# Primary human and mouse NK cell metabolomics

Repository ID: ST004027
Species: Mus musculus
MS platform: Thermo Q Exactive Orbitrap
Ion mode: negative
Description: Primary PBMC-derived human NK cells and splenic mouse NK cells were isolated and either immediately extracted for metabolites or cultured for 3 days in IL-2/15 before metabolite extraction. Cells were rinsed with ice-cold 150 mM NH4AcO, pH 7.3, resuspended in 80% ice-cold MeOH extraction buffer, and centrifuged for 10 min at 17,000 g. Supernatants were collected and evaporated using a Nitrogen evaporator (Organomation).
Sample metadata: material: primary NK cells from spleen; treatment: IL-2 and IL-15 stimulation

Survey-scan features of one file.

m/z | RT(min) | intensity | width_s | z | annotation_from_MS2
325.185 | 1.81 | 7.3e6 | 11 | 1 | C18H29O3S-
339.200 | 1.81 | 1.9e6 | 11 | 1 | C19H31O3S-
945.354 | 1.81 | 1.4e6 | 11 | 1 |
84.008 | 1.81 | 5.3e5 | 17 | - |
788.547 | 1.81 | 4.7e5 | 13 | 1 |
309.175 | 1.81 | 3.8e5 | 11 | - |
929.359 | 1.81 | 3.8e5 | 13 | 1 |
697.291 | 1.81 | 3.5e5 | 11 | 1 |
373.170 | 1.81 | 3.0e5 | 11 | - |
387.185 | 1.81 | 2.8e5 | 13 | 1 |
359.145 | 1.81 | 2.2e5 | 9 | 1 |
353.200 | 1.81 | 2.1e5 | 11 | - |
345.130 | 1.81 | 2.1e5 | 11 | - |
764.523 | 1.81 | 1.6e5 | 15 | 1 |
337.206 | 1.81 | 1.3e5 | 9 | - |
397.227 | 1.81 | 1.2e5 | 11 | - |
760.514 | 1.81 | 9.5e4 | 9 | 1 |
381.232 | 1.81 | 8.9e4 | 9 | - |
321.211 | 1.81 | 8.7e4 | 9 | - |
401.200 | 1.81 | 8.0e4 | 9 | - |
239.060 | 1.81 | 7.6e4 | 15 | - |
776.558 | 1.81 | 7.5e4 | 31 | 1 |
334.226 | 1.81 | 7.3e4 | 13 | - |
772.528 | 1.81 | 6.8e4 | 20 | - |
105.041 | 1.81 | 6.8e4 | 9 | - |
307.195 | 1.81 | 6.5e4 | 9 | - |
869.557 | 1.81 | 6.1e4 | 9 | - |
363.222 | 1.81 | 5.8e4 | 9 | - |
367.358 | 1.81 | 5.5e4 | 13 | - |
740.522 | 1.81 | 5.1e4 | 15 | - |
441.253 | 1.81 | 5.0e4 | 11 | - |
101.062 | 1.81 | 4.9e4 | 28 | - |
421.227 | 1.81 | 4.8e4 | 9 | - |
317.140 | 1.81 | 4.2e4 | 22 | - |
425.258 | 1.81 | 3.8e4 | 9 | - |
167.053 | 1.81 | 3.7e4 | 62 | - |
283.265 | 1.84 | 1.1e7 | 11 | 1 |
297.153 | 1.84 | 2.6e6 | 11 | 1 |
265.148 | 1.84 | 2.4e6 | 11 | 1 |
269.249 | 1.84 | 7.6e5 | 11 | 1 |
